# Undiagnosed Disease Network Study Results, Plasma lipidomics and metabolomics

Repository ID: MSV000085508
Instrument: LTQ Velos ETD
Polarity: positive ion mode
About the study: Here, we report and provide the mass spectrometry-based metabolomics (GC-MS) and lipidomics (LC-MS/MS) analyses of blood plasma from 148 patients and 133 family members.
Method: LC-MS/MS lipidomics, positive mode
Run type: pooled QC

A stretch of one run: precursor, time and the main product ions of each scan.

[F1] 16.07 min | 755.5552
x=95.0853 y=61, x=109.1012 y=41, x=121.1012 y=21, x=123.1170 y=22, x=124.9999 y=29, x=135.1169 y=27, x=184.0736 y=925, x=185.0772 y=105, x=225.2216 y=70, x=254.2865 y=28, x=272.2967 y=81, x=299.2585 y=54, x=346.3333 y=41, x=359.3289 y=62, x=514.4593 y=42, x=570.5477 y=999, x=572.5015 y=41, x=638.4529 y=38

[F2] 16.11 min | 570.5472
x=121.1168 y=50, x=123.1064 y=43, x=135.1111 y=92, x=137.1379 y=57, x=149.1529 y=54, x=151.1685 y=32, x=158.1861 y=41, x=163.1574 y=33, x=207.2423 y=41, x=225.2160 y=450, x=254.2914 y=217, x=272.3168 y=999, x=311.3274 y=38, x=328.3674 y=136, x=496.5925 y=122, x=514.6144 y=25, x=552.5461 y=41, x=553.4761 y=136

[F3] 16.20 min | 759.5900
x=281.1086 y=506, x=282.0139 y=246, x=429.1309 y=307, x=441.2708 y=185, x=466.3248 y=217, x=503.2317 y=328, x=504.1065 y=494, x=572.6296 y=270, x=574.6778 y=248, x=585.2676 y=201, x=629.4005 y=522, x=671.5002 y=178, x=699.5358 y=446, x=700.6034 y=330, x=701.5325 y=224, x=715.5081 y=357, x=741.4484 y=999, x=742.5768 y=537

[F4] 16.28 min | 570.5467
x=121.1357 y=39, x=123.0922 y=38, x=125.1259 y=23, x=135.1028 y=107, x=137.1767 y=64, x=149.1134 y=69, x=151.1866 y=41, x=153.1350 y=42, x=163.2109 y=38, x=207.2578 y=48, x=225.1811 y=474, x=254.2749 y=225, x=272.2953 y=999, x=328.3047 y=143, x=496.5578 y=139, x=514.5633 y=34, x=552.5331 y=19, x=553.4978 y=45

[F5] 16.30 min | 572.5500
x=121.0800 y=66, x=123.0995 y=63, x=135.1050 y=109, x=136.0935 y=78, x=137.1268 y=71, x=149.1427 y=76, x=225.1880 y=457, x=226.2087 y=369, x=254.2914 y=214, x=255.2811 y=185, x=272.3021 y=928, x=273.3036 y=999, x=274.3025 y=81, x=283.2778 y=73, x=328.3592 y=119, x=329.3526 y=145, x=497.5766 y=201, x=515.5708 y=56

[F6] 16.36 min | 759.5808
x=104.1071 y=99, x=123.0426 y=72, x=149.0449 y=142, x=184.0735 y=707, x=221.0837 y=114, x=281.0508 y=152, x=282.0508 y=71, x=299.0617 y=163, x=300.0624 y=113, x=341.0181 y=121, x=342.0192 y=91, x=355.0726 y=65, x=356.0705 y=68, x=416.0375 y=105, x=446.2516 y=70, x=487.3155 y=97, x=576.4969 y=999, x=700.4922 y=94

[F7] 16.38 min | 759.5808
x=281.0472 y=188, x=502.5001 y=72, x=503.1804 y=107, x=504.1453 y=98, x=576.5625 y=257, x=618.6325 y=206, x=621.2315 y=69, x=629.4510 y=156, x=635.6732 y=85, x=699.4294 y=207, x=700.6038 y=999, x=701.5303 y=124, x=715.5488 y=73, x=723.6093 y=70, x=740.9902 y=146, x=741.7042 y=237, x=742.6323 y=133, x=759.5770 y=565

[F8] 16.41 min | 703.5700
x=184.0831 y=999, x=185.0544 y=225, x=186.0767 y=73, x=671.3765 y=11, x=684.5975 y=70, x=685.5854 y=108

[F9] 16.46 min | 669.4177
x=283.2769 y=761, x=297.2859 y=115, x=311.2578 y=785, x=312.3119 y=244, x=351.1455 y=141, x=365.2286 y=119, x=409.2497 y=171, x=411.1727 y=115, x=453.2216 y=142, x=481.2216 y=116, x=523.3475 y=122, x=531.3557 y=141, x=539.2109 y=233, x=609.3723 y=162, x=611.3768 y=999, x=634.4454 y=150, x=651.0922 y=162, x=651.7688 y=190

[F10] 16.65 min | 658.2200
x=163.0606 y=58, x=165.0570 y=12, x=181.0716 y=14, x=223.0645 y=13, x=237.0795 y=999, x=238.0801 y=299, x=239.0762 y=425, x=311.0981 y=50, x=312.0991 y=26, x=313.0957 y=45

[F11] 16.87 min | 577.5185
x=121.0463 y=46, x=123.1273 y=67, x=135.0504 y=111, x=137.1260 y=70, x=149.1010 y=89, x=151.1291 y=71, x=163.2018 y=39, x=165.1427 y=69, x=221.1424 y=42, x=237.1770 y=79, x=239.1894 y=515, x=247.2223 y=209, x=265.2305 y=999, x=321.2421 y=194, x=503.4893 y=160, x=521.4853 y=33, x=559.3824 y=75, x=577.5229 y=969

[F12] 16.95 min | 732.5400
x=166.0932 y=11, x=184.0585 y=999, x=185.0670 y=261, x=186.0742 y=104, x=257.2971 y=10, x=311.3483 y=10, x=547.2549 y=20, x=591.5533 y=268, x=647.6097 y=11, x=671.7189 y=14, x=672.6274 y=17, x=674.5475 y=11, x=697.5467 y=28, x=713.6781 y=17, x=714.6822 y=63, x=715.6369 y=229

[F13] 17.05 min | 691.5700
x=124.9998 y=31, x=184.0734 y=999, x=185.0769 y=267, x=186.0776 y=109

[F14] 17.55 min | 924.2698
x=138.0285 y=59, x=146.9816 y=214, x=149.0451 y=154, x=184.0732 y=475, x=207.0290 y=65, x=223.0630 y=133, x=225.0434 y=99, x=281.0508 y=273, x=285.0094 y=370, x=299.0622 y=238, x=302.9634 y=217, x=341.0187 y=406, x=355.0698 y=999, x=359.0284 y=364, x=429.0902 y=115, x=599.5068 y=123, x=621.4868 y=499, x=745.4813 y=247

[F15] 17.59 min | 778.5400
x=146.9820 y=561, x=184.0736 y=45, x=441.2376 y=12, x=463.2228 y=34, x=522.2960 y=10, x=573.4882 y=308, x=595.4706 y=999, x=719.4628 y=485, x=778.5366 y=236

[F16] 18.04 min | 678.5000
x=95.0855 y=34, x=97.1011 y=29, x=109.1012 y=45, x=122.1050 y=23, x=133.0862 y=36, x=146.8132 y=21, x=184.0735 y=406, x=191.1796 y=24, x=209.1900 y=39, x=252.2299 y=26, x=253.2509 y=35, x=263.7242 y=26, x=291.2334 y=28, x=323.2553 y=24, x=535.4721 y=123, x=536.4778 y=144, x=537.4786 y=999, x=678.4989 y=64

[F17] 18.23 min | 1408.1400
x=367.1461 y=14, x=685.6540 y=29, x=686.6379 y=34, x=703.7314 y=877, x=704.6240 y=999, x=705.5861 y=196, x=717.6978 y=35, x=718.6660 y=36, x=807.7930 y=10, x=886.7689 y=503, x=887.7126 y=706, x=888.6438 y=191, x=889.6554 y=12

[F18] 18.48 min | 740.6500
x=184.0731 y=999, x=185.1236 y=237, x=186.0630 y=69, x=599.5358 y=55, x=680.7860 y=12, x=681.6097 y=21, x=710.8834 y=57, x=721.7753 y=47, x=722.7598 y=115, x=723.6219 y=11

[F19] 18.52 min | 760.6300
x=124.9999 y=26, x=146.9820 y=114, x=184.0736 y=818, x=185.0771 y=177, x=186.0778 y=62, x=537.5713 y=32, x=555.5826 y=22, x=576.5577 y=14, x=577.5634 y=999, x=701.5566 y=395, x=760.6329 y=22

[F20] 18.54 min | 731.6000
x=125.0000 y=22, x=184.0733 y=999, x=185.0769 y=259, x=186.0776 y=106, x=237.0794 y=57, x=238.0801 y=26

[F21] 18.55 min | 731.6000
x=184.0085 y=999, x=185.1035 y=333, x=186.0657 y=85, x=237.1271 y=35, x=238.0446 y=28, x=681.2350 y=46, x=682.1395 y=324, x=683.4520 y=14, x=713.6059 y=167

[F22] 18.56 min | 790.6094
x=184.0743 y=468, x=476.3371 y=14, x=478.3735 y=17, x=524.3088 y=32, x=526.3707 y=27, x=610.6689 y=105, x=612.7339 y=13, x=628.6774 y=32, x=649.6054 y=76, x=661.7508 y=18, x=662.7786 y=21, x=729.5936 y=25, x=730.5895 y=222, x=731.6393 y=131, x=732.6664 y=999, x=760.1619 y=22, x=772.8448 y=15, x=773.7562 y=28

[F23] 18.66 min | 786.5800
x=124.9998 y=47, x=127.0040 y=15, x=164.0085 y=11, x=184.0735 y=999, x=185.0771 y=403, x=186.0777 y=374, x=187.0813 y=81, x=623.5061 y=12, x=645.4861 y=29

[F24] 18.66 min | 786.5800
x=184.0648 y=999, x=185.0383 y=445, x=186.0325 y=384, x=187.0387 y=77, x=188.0081 y=11, x=498.3016 y=19, x=499.3683 y=15, x=529.4546 y=13, x=547.4030 y=10, x=645.5419 y=199, x=663.6481 y=17, x=743.5043 y=211

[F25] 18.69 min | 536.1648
x=147.0658 y=121, x=149.0450 y=523, x=167.0556 y=75, x=221.0845 y=141, x=223.0639 y=112, x=225.0432 y=31, x=239.0952 y=47, x=281.0513 y=999, x=297.0818 y=17, x=299.0620 y=791, x=326.9662 y=120, x=341.0181 y=147, x=344.9768 y=193, x=355.0701 y=27, x=359.0289 y=125, x=415.0371 y=531, x=503.1075 y=27

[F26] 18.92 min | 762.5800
x=124.9998 y=35, x=184.0735 y=999, x=185.0770 y=443, x=186.0778 y=463, x=187.0813 y=99, x=188.0817 y=16

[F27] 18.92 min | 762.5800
x=184.0816 y=999, x=185.0554 y=460, x=186.0700 y=488, x=187.0572 y=104, x=188.0333 y=19, x=498.4217 y=15, x=499.4572 y=12

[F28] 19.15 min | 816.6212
x=184.0964 y=317, x=502.4081 y=200, x=503.5984 y=182, x=504.4814 y=584, x=505.3835 y=197, x=526.3569 y=220, x=527.4985 y=87, x=550.4322 y=77, x=602.7038 y=66, x=603.6005 y=45, x=663.8857 y=94, x=674.9140 y=999, x=675.6882 y=668, x=676.6152 y=46, x=756.9646 y=104, x=757.7526 y=205, x=758.7715 y=281, x=786.8951 y=64

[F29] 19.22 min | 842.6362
x=146.9819 y=346, x=184.0733 y=616, x=248.7599 y=34, x=411.2414 y=37, x=469.4438 y=37, x=526.1693 y=37, x=531.5347 y=43, x=570.5884 y=40, x=637.5175 y=176, x=659.5010 y=999, x=669.9504 y=41, x=704.1345 y=41, x=783.4919 y=166

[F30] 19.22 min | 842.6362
x=184.1030 y=30, x=659.5906 y=123, x=783.5623 y=999, x=784.6261 y=639

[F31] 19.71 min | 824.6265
x=184.0527 y=199, x=185.2186 y=44, x=186.1769 y=13, x=464.4561 y=14, x=528.6078 y=13, x=544.3720 y=44, x=640.6880 y=15, x=641.5765 y=55, x=696.9348 y=19, x=701.0451 y=14, x=763.9600 y=14, x=764.7136 y=78, x=765.5748 y=999, x=766.6832 y=170, x=789.6465 y=10, x=806.7673 y=14, x=807.6334 y=20

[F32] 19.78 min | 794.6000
x=184.0521 y=999, x=185.0282 y=149, x=186.0437 y=16, x=507.3904 y=15, x=526.3887 y=36, x=527.3632 y=62, x=528.3437 y=11, x=552.4147 y=11, x=553.4438 y=22, x=611.5337 y=40, x=735.5918 y=163

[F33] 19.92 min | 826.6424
x=184.1113 y=288, x=349.3036 y=42, x=462.3941 y=52, x=464.4516 y=65, x=603.7792 y=57, x=662.7194 y=62, x=736.6913 y=53, x=741.8514 y=48, x=762.3143 y=47, x=766.8371 y=87, x=767.6602 y=999, x=768.6458 y=475, x=783.0349 y=70, x=787.0001 y=40, x=791.7250 y=92, x=797.1442 y=55, x=808.8384 y=85, x=809.8840 y=43

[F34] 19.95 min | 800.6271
x=184.0575 y=999, x=185.0177 y=216, x=185.9951 y=43, x=464.4111 y=97, x=465.4439 y=22, x=490.3961 y=54, x=520.3289 y=29, x=585.6271 y=25, x=611.7459 y=21, x=675.5506 y=32, x=676.6161 y=51, x=740.6002 y=28, x=741.5394 y=138, x=742.6114 y=269, x=768.6719 y=29, x=770.8489 y=76, x=771.6880 y=68, x=782.2408 y=23

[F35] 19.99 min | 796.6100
x=184.0820 y=999, x=185.0098 y=159, x=186.0433 y=19, x=509.4133 y=11, x=612.5785 y=34, x=735.6083 y=15, x=736.5984 y=141, x=737.5912 y=40

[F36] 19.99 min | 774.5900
x=184.0723 y=999, x=185.0630 y=170, x=186.0549 y=29, x=385.3040 y=20, x=390.2771 y=71, x=511.3765 y=11, x=632.6226 y=22, x=649.5834 y=122, x=650.5853 y=91, x=715.5937 y=13, x=730.5690 y=54, x=731.5765 y=20, x=745.0580 y=12, x=756.5772 y=18

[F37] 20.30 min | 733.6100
x=124.9996 y=18, x=184.0734 y=999, x=185.0769 y=258, x=186.0779 y=112

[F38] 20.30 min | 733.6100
x=184.0668 y=999, x=185.0463 y=291, x=186.0782 y=100, x=609.6337 y=13, x=656.5979 y=15, x=714.6702 y=15, x=715.7307 y=175

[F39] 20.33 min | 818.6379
x=184.0740 y=125, x=676.2741 y=17, x=677.1280 y=14, x=758.9296 y=44, x=759.6631 y=178, x=760.7000 y=999

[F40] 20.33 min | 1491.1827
x=713.6669 y=29, x=714.6978 y=19, x=731.6481 y=658, x=732.6553 y=447, x=745.6261 y=39, x=746.7653 y=28, x=760.6472 y=884, x=761.6517 y=685, x=774.6501 y=102, x=775.6301 y=81, x=863.8160 y=20, x=864.8408 y=17, x=884.7478 y=15, x=885.6442 y=11, x=914.7837 y=20, x=915.7643 y=15, x=943.6866 y=999, x=944.7155 y=928

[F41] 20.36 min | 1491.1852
x=713.6483 y=16, x=731.6587 y=524, x=745.6530 y=30, x=760.6426 y=787, x=774.6711 y=86, x=863.7615 y=16, x=884.7567 y=11, x=914.7950 y=17, x=943.6816 y=999, x=1432.0911 y=11

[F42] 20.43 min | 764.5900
x=124.9997 y=35, x=127.0035 y=12, x=184.0733 y=999, x=185.0769 y=431, x=186.0775 y=433, x=187.0812 y=90, x=188.0823 y=16, x=504.3467 y=11

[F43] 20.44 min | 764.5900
x=184.1100 y=999, x=185.0870 y=460, x=186.0695 y=466, x=187.0620 y=98, x=188.1526 y=21, x=476.8104 y=14, x=478.4352 y=12, x=504.4830 y=11, x=577.7719 y=20, x=623.8314 y=15, x=637.0452 y=36, x=721.6512 y=45, x=735.7474 y=13

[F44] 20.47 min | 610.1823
x=147.0658 y=34, x=149.0450 y=147, x=167.0554 y=20, x=221.0846 y=298, x=225.0431 y=23, x=239.0952 y=105, x=266.9994 y=98, x=281.0514 y=187, x=285.0098 y=226, x=299.0620 y=153, x=326.9662 y=25, x=339.0381 y=11, x=344.9770 y=39, x=355.0704 y=999, x=400.9852 y=145, x=415.0373 y=103, x=418.9958 y=50, x=489.0559 y=22

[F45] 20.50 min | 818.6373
x=184.0533 y=235, x=504.4195 y=38, x=505.5620 y=11, x=506.4194 y=14, x=552.3564 y=24, x=676.0293 y=21, x=677.0400 y=17, x=677.8202 y=14, x=689.9554 y=18, x=694.6826 y=11, x=701.2170 y=12, x=758.6918 y=20, x=759.6375 y=166, x=760.6732 y=999, x=761.5585 y=15

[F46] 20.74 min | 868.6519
x=464.4781 y=13, x=502.5381 y=14, x=504.5587 y=16, x=506.5095 y=23, x=612.5477 y=11, x=783.8139 y=13, x=808.8447 y=56, x=809.6768 y=133, x=810.7081 y=999, x=851.8460 y=18

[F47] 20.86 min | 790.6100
x=124.9998 y=33, x=127.0042 y=10, x=184.0734 y=999, x=185.0769 y=425, x=186.0777 y=379, x=187.0811 y=81, x=188.0816 y=11

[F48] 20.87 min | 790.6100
x=184.0403 y=999, x=185.0524 y=389, x=186.0477 y=357, x=187.0554 y=76, x=188.1236 y=11, x=504.5392 y=12, x=525.3625 y=10, x=526.4944 y=14

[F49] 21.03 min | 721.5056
x=184.0448 y=999, x=185.1635 y=101, x=273.1165 y=43, x=467.2651 y=56, x=497.0657 y=71, x=517.4847 y=42, x=528.3136 y=44, x=575.7662 y=68, x=580.7146 y=148, x=596.5867 y=48, x=597.5724 y=311, x=598.5231 y=126, x=659.0223 y=53, x=661.4283 y=45, x=663.8068 y=93, x=677.6981 y=51, x=695.0013 y=65, x=703.7341 y=66

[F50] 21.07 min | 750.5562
x=184.0838 y=755, x=185.1051 y=138, x=186.1780 y=24, x=359.4231 y=50, x=361.3712 y=25, x=364.3001 y=379, x=387.3120 y=148, x=390.2663 y=179, x=392.3245 y=164, x=603.6686 y=32, x=609.6057 y=48, x=625.6314 y=999, x=626.6194 y=648, x=651.6969 y=32, x=663.6497 y=96, x=706.5226 y=61, x=707.6307 y=75, x=732.6071 y=134

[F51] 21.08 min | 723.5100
x=184.0811 y=195, x=443.6817 y=56, x=465.3197 y=75, x=485.3939 y=78, x=576.7249 y=64, x=577.6449 y=68, x=593.5033 y=65, x=598.6718 y=674, x=599.6592 y=563, x=607.6720 y=100, x=608.4003 y=139, x=625.6660 y=279, x=663.5446 y=999, x=664.5089 y=865, x=679.7161 y=141, x=705.0286 y=170, x=705.7749 y=325, x=706.6354 y=204

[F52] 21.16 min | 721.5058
x=124.9997 y=23, x=184.0734 y=999, x=185.0767 y=310, x=186.0780 y=157, x=280.2988 y=15, x=312.3499 y=13, x=403.0092 y=15, x=549.6926 y=13, x=551.3094 y=21, x=625.5077 y=14, x=696.2595 y=14

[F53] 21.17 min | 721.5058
x=184.0486 y=999, x=185.1296 y=340, x=186.1011 y=163, x=283.9990 y=19, x=454.2803 y=17, x=463.4403 y=19, x=479.4571 y=19, x=480.4179 y=53, x=481.4556 y=17, x=482.4237 y=27, x=574.6512 y=14, x=596.6582 y=26, x=597.6978 y=19, x=643.4521 y=15, x=661.5998 y=19, x=663.8575 y=17, x=703.4195 y=17, x=704.6070 y=21

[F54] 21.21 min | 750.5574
x=95.0852 y=21, x=119.0852 y=19, x=124.9995 y=28, x=133.1014 y=18, x=146.9817 y=146, x=164.0078 y=29, x=184.0733 y=999, x=185.0768 y=204, x=186.0777 y=65, x=292.2981 y=25, x=361.2744 y=86, x=387.2875 y=37, x=390.2775 y=49, x=603.5350 y=47, x=604.5403 y=38, x=625.5185 y=34, x=626.5220 y=48, x=707.4973 y=33

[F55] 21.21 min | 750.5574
x=184.0801 y=681, x=185.1031 y=132, x=361.3490 y=198, x=364.3288 y=116, x=387.4167 y=59, x=390.2763 y=999, x=392.3377 y=150, x=603.6060 y=127, x=608.5543 y=59, x=609.5569 y=171, x=625.6042 y=975, x=626.6324 y=762, x=627.5458 y=60, x=663.6416 y=61, x=706.6300 y=80, x=707.6483 y=432, x=731.9686 y=62, x=732.6426 y=215

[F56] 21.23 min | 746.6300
x=184.0549 y=999, x=185.0572 y=126, x=186.0992 y=12, x=504.4517 y=15, x=505.4212 y=26, x=603.6379 y=47, x=604.6846 y=205, x=605.6445 y=424, x=727.7285 y=60, x=728.7330 y=56, x=746.6360 y=18

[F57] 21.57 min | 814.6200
x=184.0130 y=999, x=185.0299 y=179, x=186.0272 y=20, x=367.2299 y=40, x=524.4695 y=10, x=525.3907 y=15, x=546.2101 y=11, x=754.6013 y=13, x=758.6434 y=19, x=771.5198 y=113, x=796.6401 y=17

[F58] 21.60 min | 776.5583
x=184.0751 y=47, x=294.3209 y=29, x=385.3000 y=343, x=385.9277 y=10, x=392.3032 y=999, x=508.3267 y=15, x=635.6307 y=54, x=651.5841 y=28, x=652.5945 y=18, x=732.5143 y=16, x=733.6147 y=63, x=758.6347 y=146

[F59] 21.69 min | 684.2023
x=147.0658 y=73, x=149.0450 y=324, x=207.0327 y=80, x=221.0847 y=461, x=223.0638 y=70, x=225.0433 y=299, x=239.0952 y=166, x=266.9995 y=83, x=281.0515 y=172, x=285.0100 y=201, x=299.0622 y=147, x=341.0182 y=999, x=355.0706 y=699, x=359.0288 y=844, x=400.9853 y=163, x=418.9958 y=53, x=429.0890 y=414, x=475.0037 y=78

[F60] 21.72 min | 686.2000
x=149.0449 y=663, x=221.0845 y=754, x=223.0796 y=210, x=225.0434 y=518, x=239.0952 y=289, x=281.0511 y=223, x=285.0101 y=287, x=299.0611 y=213, x=341.0181 y=939, x=342.0182 y=544, x=343.0159 y=999, x=355.0704 y=591, x=356.0710 y=314, x=357.0678 y=698, x=359.0287 y=797, x=360.0290 y=500, x=361.0264 y=869, x=431.0872 y=379

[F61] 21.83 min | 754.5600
x=270.2659 y=13, x=361.2999 y=179, x=362.2759 y=329, x=363.2500 y=172, x=392.3370 y=740, x=393.3209 y=999, x=394.3281 y=529, x=613.5953 y=21, x=735.6053 y=204, x=736.6346 y=347

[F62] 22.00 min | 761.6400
x=184.0741 y=999, x=185.1087 y=252, x=186.1535 y=85, x=742.7346 y=55, x=743.7366 y=174

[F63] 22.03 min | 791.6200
x=124.9998 y=33, x=184.0734 y=999, x=185.0770 y=267, x=186.0777 y=152, x=187.0811 y=12

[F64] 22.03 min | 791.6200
x=184.0285 y=999, x=185.0444 y=271, x=186.0523 y=117, x=506.3957 y=12, x=762.1678 y=13

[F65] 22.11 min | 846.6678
x=146.9820 y=134, x=184.0735 y=999, x=306.9625 y=40, x=521.0793 y=41, x=527.2953 y=44, x=546.9783 y=41, x=619.4538 y=41, x=628.8597 y=43, x=663.5731 y=90, x=665.6763 y=44, x=723.9030 y=41, x=741.6805 y=46, x=761.3898 y=41, x=787.5746 y=105, x=825.3492 y=41

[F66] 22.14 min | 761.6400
x=184.0587 y=999, x=185.0614 y=237, x=186.0822 y=84, x=615.6592 y=11, x=636.8539 y=10, x=637.6555 y=34, x=742.7675 y=37, x=743.7256 y=152

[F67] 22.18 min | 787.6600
x=184.0570 y=999, x=185.0556 y=211, x=186.0841 y=59, x=768.7059 y=61, x=769.7075 y=185

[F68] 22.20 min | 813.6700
x=184.0414 y=999, x=185.0890 y=241, x=186.1639 y=53, x=753.7628 y=19, x=794.7669 y=145, x=795.7609 y=135

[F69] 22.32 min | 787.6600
x=184.0611 y=999, x=185.0498 y=230, x=186.1140 y=58, x=663.6611 y=22, x=768.7248 y=82, x=769.6547 y=172

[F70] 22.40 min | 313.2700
x=95.0787 y=450, x=109.0827 y=427, x=137.1466 y=208, x=139.1528 y=38, x=153.2021 y=25, x=167.0580 y=47, x=181.2202 y=42, x=183.1138 y=63, x=185.1919 y=33, x=201.1277 y=59, x=213.0155 y=53, x=219.2683 y=28, x=221.2411 y=193, x=225.1361 y=31, x=239.2067 y=999, x=253.2476 y=129, x=271.2177 y=153, x=295.2686 y=245

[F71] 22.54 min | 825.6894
x=184.0591 y=999, x=185.0948 y=62, x=641.6743 y=19, x=642.6681 y=35, x=764.7224 y=15, x=765.6926 y=141, x=766.6540 y=227, x=795.6796 y=42, x=796.4874 y=24, x=807.8092 y=135

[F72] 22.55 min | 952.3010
x=237.0647 y=188, x=311.0764 y=31, x=355.0758 y=13, x=371.0642 y=11, x=385.1119 y=13, x=533.1497 y=11, x=607.1836 y=41, x=681.2177 y=84, x=902.4199 y=126, x=903.3151 y=999

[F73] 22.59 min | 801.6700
x=184.0635 y=999, x=185.0427 y=174, x=186.0342 y=25, x=198.1398 y=15, x=741.6218 y=15, x=782.7445 y=160, x=783.7521 y=91

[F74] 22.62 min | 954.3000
x=149.0452 y=15, x=163.0603 y=37, x=207.0692 y=20, x=223.0636 y=45, x=224.0641 y=11, x=237.0793 y=999, x=238.0799 y=253, x=239.0760 y=195, x=264.2693 y=16, x=281.0527 y=15, x=311.0983 y=53, x=312.0992 y=16, x=313.0940 y=17, x=355.0689 y=12
